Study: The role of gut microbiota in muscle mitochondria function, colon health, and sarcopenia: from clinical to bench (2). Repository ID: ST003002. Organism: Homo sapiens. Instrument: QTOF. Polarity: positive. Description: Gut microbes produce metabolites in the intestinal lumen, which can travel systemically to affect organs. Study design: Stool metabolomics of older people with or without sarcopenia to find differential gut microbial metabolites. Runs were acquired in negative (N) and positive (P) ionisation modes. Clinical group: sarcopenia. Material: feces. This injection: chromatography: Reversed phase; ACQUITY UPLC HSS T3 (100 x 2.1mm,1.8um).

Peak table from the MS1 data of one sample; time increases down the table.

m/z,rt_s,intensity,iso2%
314.180,157,8.9e2,-
297.180,157,8.6e2,-
180.100,157,8.3e2,-
297.153,157,5.7e2,-
335.162,157,4.9e2,-
240.123,157,4.7e2,-
267.134,157,1.4e3,-
276.145,157,4.6e2,-
211.058,158,4.7e2,-
267.168,158,3.3e2,-
361.138,158,2.8e2,-
221.128,158,2.7e2,-
122.964,158,6.6e2,-
291.134,158,4.6e2,-
125.059,158,4.6e2,-
359.161,158,4.5e2,-
217.102,158,4.0e2,-
69.994,158,4.0e2,-
242.117,158,3.0e2,-
347.163,158,2.9e2,-
340.222,158,2.4e2,-
289.119,159,4.3e2,-
272.937,159,4.2e2,-
307.129,159,3.8e2,-
236.092,159,3.7e2,-
197.117,159,3.7e2,-
359.226,159,3.5e2,-
91.015,159,2.7e2,-
301.119,159,3.9e2,-
308.157,159,3.2e2,-
338.162,159,2.6e2,-
257.222,160,6.7e2,-
246.080,160,6.4e2,-
136.922,160,3.0e2,-
87.044,160,3.0e2,-
321.132,160,1.2e3,-
319.152,160,5.9e2,-
237.120,160,4.0e2,-
277.118,160,3.7e2,-
309.145,160,3.0e2,-
346.131,160,2.6e2,-
144.044,161,6.8e2,-
280.155,161,5.2e2,-
327.201,161,4.5e2,-
379.192,161,4.1e2,-
307.202,161,6.9e2,-
273.160,161,6.3e2,-
367.100,161,6.2e2,-
252.159,161,5.5e2,-
325.176,161,5.5e2,-
255.119,161,4.1e2,-
364.138,161,3.7e2,-
71.953,161,3.0e2,-
326.163,161,2.6e2,-
327.020,162,5.4e2,-
264.087,162,4.8e2,-
298.129,162,3.3e2,-
373.281,162,3.2e2,-
345.212,162,3.1e2,-
176.989,162,2.7e2,-
332.222,162,7.7e2,-
460.275,162,5.4e2,-
288.124,162,4.9e2,-
336.190,162,4.5e2,-
243.077,162,4.2e2,-
306.134,162,3.8e2,-
181.085,162,3.1e2,-
309.155,163,1.2e3,-
331.136,163,7.6e2,-
197.125,163,7.1e2,-
329.150,163,4.8e2,-
232.133,163,3.9e2,-
218.139,163,3.1e2,-
145.134,163,1.1e3,-
339.191,163,5.2e2,-
336.149,163,4.3e2,-
274.145,163,3.1e2,-
188.107,163,2.4e2,-
169.078,164,1.3e3,-
349.232,164,5.7e2,-
395.217,164,3.5e2,-
328.186,164,3.1e2,-
170.081,164,2.9e2,-
317.151,164,2.8e2,-
179.070,164,2.6e2,-
302.102,164,2.3e2,-
257.186,164,8.7e2,-
315.227,164,8.6e2,-
260.128,164,3.9e2,-
261.126,164,3.2e2,-
270.112,164,3.0e2,-
85.065,164,2.6e2,-
359.228,165,1.3e3,-
318.202,165,1.2e3,-
230.117,165,1.0e3,-
264.134,165,4.6e2,-
155.107,165,3.3e2,-
349.177,165,3.3e2,-
328.222,165,3.8e2,-
152.034,166,8.7e2,-
267.168,166,4.3e2,-
188.071,166,3.5e2,-
348.148,166,3.4e2,-
266.103,166,2.8e2,-
180.102,166,6.7e2,-
232.100,166,6.3e2,-
96.045,166,5.3e2,-
357.144,166,3.0e2,-
120.081,167,7.8e2,-
184.097,167,4.6e2,-
211.143,167,3.5e2,-
259.165,167,1.4e3,-
281.148,167,1.1e3,-
301.118,167,1.1e3,-
367.150,167,4.5e2,-
317.151,167,3.9e2,-
289.119,167,3.9e2,-
292.157,167,3.5e2,-
156.978,167,3.3e2,-
358.129,167,2.7e2,-
238.108,167,2.5e2,-
302.207,168,1.1e3,-
329.207,168,8.5e2,-
195.101,168,6.8e2,-
251.090,168,6.7e2,-
279.132,168,3.5e2,-
321.146,168,3.1e2,-
173.165,168,1.2e3,-
300.145,168,1.1e3,-
156.139,168,1.0e3,-
213.112,168,8.0e2,-
156.102,168,6.7e2,-
253.105,168,6.5e2,-
307.202,168,5.4e2,-
136.062,168,4.0e2,-
293.185,168,4.0e2,-
319.129,168,3.8e2,-
136.922,168,3.5e2,-
236.093,168,3.2e2,-
181.085,168,3.2e2,-
201.069,169,1.4e3,-
298.097,169,1.4e3,-
144.081,169,9.1e2,-
345.213,169,6.6e2,-
209.079,169,6.6e2,-
198.113,169,4.5e2,-
329.150,169,4.4e2,-
362.193,169,4.0e2,-
246.112,169,3.8e2,-
332.150,169,3.2e2,-
102.092,169,1.1e3,-
310.147,169,8.4e2,-
290.160,169,7.3e2,-
193.084,169,4.9e2,-
241.106,169,4.2e2,-
191.070,169,3.7e2,-
249.122,169,2.9e2,-
275.141,169,2.3e2,-
153.091,170,8.4e2,-
169.084,170,6.4e2,-
268.153,170,5.0e2,-
347.162,170,3.8e2,-
286.143,170,3.5e2,-
183.098,170,3.1e2,-
235.097,170,3.1e2,-
155.107,170,2.4e2,-
214.108,170,1.2e3,-
182.082,170,8.9e2,-
172.097,170,5.8e2,-
306.140,170,4.3e2,-
488.271,170,4.2e2,-
260.128,170,2.7e2,-
297.132,170,2.7e2,-
414.296,171,1.3e3,-
327.137,171,6.2e2,-
211.099,171,5.9e2,-
338.218,171,5.3e2,-
139.075,171,3.9e2,-
93.070,171,2.9e2,-
130.159,171,1.3e3,-
363.162,171,1.3e3,-
239.138,171,1.3e3,-
358.206,171,1.3e3,-
295.115,171,1.2e3,-
315.135,171,5.5e2,-
324.190,171,4.5e2,-
339.154,171,4.0e2,-
290.157,171,3.7e2,-
292.118,171,3.1e2,-
247.108,171,9.4e2,-
183.112,171,7.2e2,-
288.191,171,6.9e2,-
306.189,171,5.5e2,-
111.044,171,3.8e2,-
239.090,171,3.6e2,-
276.180,172,6.7e2,-
174.113,172,5.2e2,-
272.128,172,5.1e2,-
285.125,172,5.9e2,-
279.090,172,5.5e2,-
197.117,172,5.1e2,-
367.159,172,4.4e2,-
322.131,172,3.0e2,-
210.075,173,6.6e2,-
362.205,173,5.6e2,-
380.135,173,4.7e2,-
91.055,173,4.1e2,-
237.110,173,4.1e2,-
171.101,173,4.0e2,-
287.140,173,2.8e2,-
354.134,173,2.5e2,-
365.158,173,1.2e3,-
316.211,173,6.9e2,-
308.196,173,3.8e2,-
276.124,173,3.4e2,-
306.135,173,3.0e2,-
244.202,174,1.1e3,-
291.171,174,1.0e3,-
333.148,174,3.5e2,-
308.162,174,3.1e2,-
243.114,174,6.4e2,-
138.055,174,3.3e2,-
304.125,174,3.2e2,-
104.993,174,3.1e2,-
356.155,174,3.0e2,-
71.953,174,2.8e2,-
184.112,175,8.7e2,-
153.979,175,3.8e2,-
323.160,175,3.7e2,-
84.081,175,2.9e2,-
292.211,175,2.8e2,-
349.138,175,2.2e2,-
144.081,175,1.5e3,-
303.134,175,1.0e3,-
104.071,175,8.6e2,-
272.090,175,6.2e2,-
310.121,175,5.3e2,-
288.123,175,3.9e2,-
364.186,175,3.6e2,-
211.134,175,3.2e2,-
235.095,175,3.1e2,-
169.078,176,1.2e3,-
217.098,176,1.2e3,-
171.093,176,1.1e3,-
259.107,176,6.8e2,-
201.070,176,4.5e2,-
331.166,176,4.0e2,-
136.076,176,3.4e2,-
263.139,176,1.3e3,-
358.165,176,4.9e2,-
172.097,176,4.1e2,-
330.135,176,4.0e2,-
181.085,176,3.6e2,-
314.140,176,3.0e2,-
248.091,176,3.0e2,-
105.070,176,2.5e2,-
359.161,177,5.7e2,-
191.155,177,4.8e2,-
208.107,177,4.7e2,-
162.055,177,4.1e2,-
251.128,177,3.5e2,-
305.152,177,3.2e2,-
317.113,177,2.4e2,-
231.170,177,1.3e3,-
184.097,177,4.8e2,-
141.091,177,4.5e2,-
381.057,177,4.4e2,-
127.075,177,4.3e2,-
206.081,177,4.1e2,-
210.114,177,4.0e2,-
262.108,177,3.5e2,-
177.947,177,2.9e2,-
357.147,177,2.7e2,-
266.175,178,1.3e3,-
304.113,178,9.6e2,-
287.233,178,5.9e2,-
169.049,178,5.1e2,-
313.071,178,4.2e2,-
185.116,178,4.2e2,-
274.107,178,3.9e2,-
359.076,178,3.8e2,-
266.105,178,3.2e2,-
224.128,178,5.2e2,-
225.074,178,5.0e2,-
323.196,178,4.8e2,-
139.075,178,4.2e2,-
271.113,178,3.5e2,-
321.144,178,3.5e2,-
319.165,178,2.8e2,-
392.216,178,2.3e2,-
269.138,179,6.1e2,-
148.076,179,1.2e3,-
95.049,179,6.4e2,-
376.222,179,4.0e2,-
313.124,179,3.6e2,-
79.055,179,3.6e2,-
299.140,179,3.5e2,-
136.922,179,3.2e2,-
97.065,180,5.0e2,-
302.147,180,3.3e2,-
237.073,180,1.4e3,-
255.170,180,1.3e3,-
197.081,180,8.7e2,-
273.182,180,8.0e2,-
151.075,180,6.5e2,-
115.075,180,6.2e2,-
273.217,180,5.4e2,-
363.192,180,5.0e2,-
255.121,180,4.8e2,-
280.156,180,4.4e2,-
322.175,180,4.4e2,-
326.171,180,3.9e2,-
281.099,180,3.4e2,-
111.080,180,3.2e2,-
185.127,181,7.6e2,-
293.186,181,5.3e2,-
304.163,181,4.6e2,-
179.070,181,4.3e2,-
329.150,181,4.1e2,-
308.167,181,3.8e2,-
239.134,181,3.5e2,-
353.168,181,3.5e2,-
123.081,181,3.4e2,-
328.223,181,2.7e2,-
265.105,181,9.6e2,-
195.101,181,5.8e2,-
95.085,181,5.7e2,-
318.135,181,4.4e2,-
342.168,181,4.4e2,-
69.994,181,3.3e2,-
137.060,181,2.9e2,-
291.133,181,2.8e2,-
210.117,181,2.5e2,-
191.107,182,1.6e3,-
223.044,182,1.3e3,-
209.117,182,1.1e3,-
113.096,182,1.1e3,-
243.133,182,8.5e2,-
207.078,182,6.6e2,-
211.096,182,6.3e2,-
107.050,182,5.9e2,-
247.165,182,5.8e2,-
249.111,182,5.7e2,-
304.116,182,5.2e2,-
309.131,182,4.9e2,-
109.064,182,4.6e2,-
145.064,182,4.3e2,-
300.157,182,4.2e2,-
341.151,182,3.0e2,-
356.150,182,3.0e2,-
325.122,182,3.0e2,-
217.155,182,8.8e2,-
113.986,182,5.7e2,-
283.065,182,5.0e2,-
264.070,182,4.5e2,-
281.084,182,3.3e2,-
349.178,182,2.6e2,-
267.121,183,8.9e2,-
237.111,183,4.3e2,-
354.132,183,4.1e2,-
107.086,183,3.5e2,-
316.120,183,2.9e2,-
297.190,183,2.8e2,-
242.117,183,2.6e2,-
301.212,183,1.1e3,-
402.233,183,1.1e3,-
407.188,183,9.0e2,-
316.155,183,3.9e2,-
272.185,183,3.9e2,-
113.963,183,3.8e2,-
315.135,183,3.6e2,-
350.167,183,3.0e2,-
317.151,183,3.0e2,-
188.070,184,3.5e2,-
299.163,184,3.5e2,-
371.227,184,1.5e3,-
409.182,184,1.2e3,-
317.174,184,6.1e2,-
541.238,184,4.3e2,-
168.032,184,3.8e2,-
143.073,184,3.7e2,-
136.922,184,2.7e2,-
127.006,185,1.2e3,-
214.086,185,1.1e3,-
258.149,185,6.2e2,-
275.140,185,6.2e2,-
168.081,185,5.1e2,-
194.153,185,4.8e2,-
187.028,185,4.3e2,-
243.019,185,3.1e2,-
260.184,185,4.9e2,-
324.191,185,4.1e2,-
91.055,185,3.6e2,-
125.026,185,3.4e2,-
366.203,185,3.1e2,-
225.111,186,9.2e2,-
169.083,186,5.2e2,-
311.146,186,5.0e2,-
365.206,186,4.9e2,-
120.080,186,3.7e2,-
